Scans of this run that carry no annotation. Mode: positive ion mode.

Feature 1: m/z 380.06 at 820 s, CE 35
mz: [173.12, 249.11, 310.03, 311.00, 311.98, 313.06]
ab: [4, 100, 5, 17, 39, 5]

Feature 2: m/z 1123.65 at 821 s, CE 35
mz: [994.68, 995.64, 1037.67, 1065.61, 1066.63, 1067.61, 1096.59, 1105.64, 1106.62, 1107.66]
ab: [7, 4, 4, 100, 67, 18, 3, 24, 14, 5]

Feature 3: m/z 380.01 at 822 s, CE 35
mz: [172.98, 249.17, 310.03, 311.05, 312.00, 313.05]
ab: [5, 100, 9, 18, 51, 5]

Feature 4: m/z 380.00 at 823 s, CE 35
mz: [173.03, 249.09, 309.98, 311.07, 312.03, 313.06]
ab: [5, 100, 9, 21, 48, 4]

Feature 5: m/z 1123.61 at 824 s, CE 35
mz: [994.55, 995.63, 1037.59, 1065.61, 1066.60, 1067.64, 1095.59, 1105.64, 1106.65, 1107.64]
ab: [7, 5, 4, 100, 65, 20, 3, 25, 16, 6]

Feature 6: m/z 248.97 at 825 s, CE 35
mz: [101.04, 115.08, 117.07, 173.04, 175.01, 230.46, 231.09]
ab: [5, 33, 12, 100, 7, 4, 9]

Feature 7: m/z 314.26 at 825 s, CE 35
mz: [129.96, 240.59, 249.60, 250.64, 273.69, 276.55, 282.67, 296.24, 305.63, 306.73]
ab: [100, 11, 77, 16, 12, 11, 38, 7, 87, 11]

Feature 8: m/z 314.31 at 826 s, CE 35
mz: [129.99, 240.53, 241.62, 249.68, 250.76, 276.63, 282.51, 283.14, 305.56, 306.34]
ab: [100, 12, 6, 88, 9, 25, 32, 12, 78, 23]

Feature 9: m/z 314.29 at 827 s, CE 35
mz: [130.12, 131.12, 240.70, 249.51, 250.37, 273.75, 276.65, 282.69, 305.64, 306.62]
ab: [100, 8, 14, 50, 19, 14, 15, 24, 82, 9]

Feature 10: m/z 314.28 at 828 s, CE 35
mz: [129.97, 131.16, 240.80, 249.73, 250.61, 276.59, 277.37, 282.70, 305.50, 306.35]
ab: [100, 6, 15, 87, 7, 15, 8, 28, 77, 17]

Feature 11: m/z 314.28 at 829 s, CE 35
mz: [130.04, 131.10, 240.71, 249.68, 273.48, 276.65, 282.55, 283.27, 305.60, 306.74]
ab: [91, 7, 15, 96, 10, 17, 32, 20, 100, 13]

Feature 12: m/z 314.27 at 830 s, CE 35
mz: [129.99, 130.96, 240.54, 249.54, 250.25, 273.74, 276.73, 282.67, 305.57, 306.33]
ab: [100, 8, 11, 59, 15, 5, 14, 45, 62, 19]

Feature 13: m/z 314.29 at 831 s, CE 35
mz: [130.13, 131.10, 240.61, 249.62, 250.64, 276.73, 282.61, 305.12, 305.73, 306.62]
ab: [100, 7, 19, 84, 7, 13, 37, 9, 80, 8]

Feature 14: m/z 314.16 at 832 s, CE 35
mz: [130.10, 131.13, 240.66, 249.65, 250.68, 276.73, 282.65, 305.08, 305.75, 306.69]
ab: [100, 6, 14, 84, 10, 14, 30, 10, 60, 6]

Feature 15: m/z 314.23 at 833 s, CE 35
mz: [130.03, 240.76, 249.66, 250.65, 273.61, 276.77, 282.70, 305.07, 305.69, 306.87]
ab: [100, 22, 74, 9, 9, 16, 36, 13, 77, 8]

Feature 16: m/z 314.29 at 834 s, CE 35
mz: [130.03, 240.66, 249.61, 250.58, 251.21, 269.62, 276.66, 282.69, 305.69, 306.82]
ab: [100, 19, 72, 12, 6, 6, 17, 47, 78, 10]

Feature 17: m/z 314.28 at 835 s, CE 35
mz: [130.01, 131.03, 240.70, 249.62, 250.73, 273.66, 276.66, 282.67, 305.48, 306.31]
ab: [100, 6, 18, 79, 7, 12, 16, 32, 67, 30]

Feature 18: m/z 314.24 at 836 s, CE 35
mz: [130.00, 131.00, 240.66, 249.66, 250.73, 273.67, 276.68, 282.64, 296.48, 305.66]
ab: [100, 6, 21, 85, 9, 10, 21, 47, 8, 86]

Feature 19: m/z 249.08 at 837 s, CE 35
mz: [101.01, 114.93, 117.12, 172.98, 174.02, 175.07, 231.07]
ab: [6, 31, 12, 100, 3, 5, 10]

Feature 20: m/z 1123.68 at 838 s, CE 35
mz: [994.65, 995.74, 1037.61, 1065.67, 1066.64, 1067.69, 1095.67, 1105.68, 1106.66, 1107.79]
ab: [9, 4, 3, 100, 61, 21, 4, 23, 15, 6]

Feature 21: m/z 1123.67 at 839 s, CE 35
mz: [994.64, 995.53, 1037.60, 1038.69, 1065.61, 1066.63, 1067.71, 1105.62, 1106.72, 1107.80]
ab: [8, 6, 4, 2, 100, 65, 20, 26, 14, 6]

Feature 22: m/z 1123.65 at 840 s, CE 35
mz: [994.72, 995.67, 1038.58, 1065.65, 1066.64, 1067.64, 1095.66, 1105.67, 1106.68, 1107.68]
ab: [9, 5, 3, 100, 58, 17, 3, 24, 15, 5]

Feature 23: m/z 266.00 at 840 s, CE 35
mz: [249.00]
ab: [100]

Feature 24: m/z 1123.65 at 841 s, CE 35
mz: [863.46, 994.61, 995.64, 1065.63, 1066.62, 1067.64, 1095.52, 1105.64, 1106.67, 1107.80]
ab: [3, 7, 4, 100, 63, 19, 4, 23, 16, 5]

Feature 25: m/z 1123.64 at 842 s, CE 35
mz: [994.60, 995.65, 1037.63, 1065.67, 1066.63, 1067.61, 1095.83, 1105.68, 1106.66, 1107.74]
ab: [7, 5, 3, 100, 59, 16, 3, 21, 12, 5]

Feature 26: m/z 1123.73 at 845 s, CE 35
mz: [994.61, 995.58, 1037.70, 1065.63, 1066.64, 1067.67, 1095.62, 1105.62, 1106.65, 1107.73]
ab: [7, 4, 3, 100, 58, 19, 3, 23, 15, 6]

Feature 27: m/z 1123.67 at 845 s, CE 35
mz: [994.58, 995.60, 1037.68, 1065.64, 1066.64, 1067.67, 1095.68, 1105.68, 1106.69, 1107.78]
ab: [9, 4, 4, 100, 58, 19, 4, 27, 15, 5]

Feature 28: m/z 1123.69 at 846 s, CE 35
mz: [994.64, 995.61, 1037.62, 1065.62, 1066.56, 1067.67, 1095.60, 1105.68, 1106.66, 1107.66]
ab: [7, 4, 3, 100, 68, 17, 5, 22, 17, 5]

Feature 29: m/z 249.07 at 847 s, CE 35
mz: [100.90, 114.97, 117.10, 133.14, 172.97, 173.96, 175.07, 230.34, 231.10]
ab: [7, 30, 12, 2, 100, 6, 7, 3, 7]

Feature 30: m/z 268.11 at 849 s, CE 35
mz: [135.94, 136.99, 232.98, 250.11, 250.93]
ab: [100, 8, 3, 3, 3]

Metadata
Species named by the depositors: Lotus japonicus
Acquired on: LTQ-FT (Thermo Fisher Scientific)
Run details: tissue: flower; ecotype: MG-20; organism: Lotus japonicus
Study: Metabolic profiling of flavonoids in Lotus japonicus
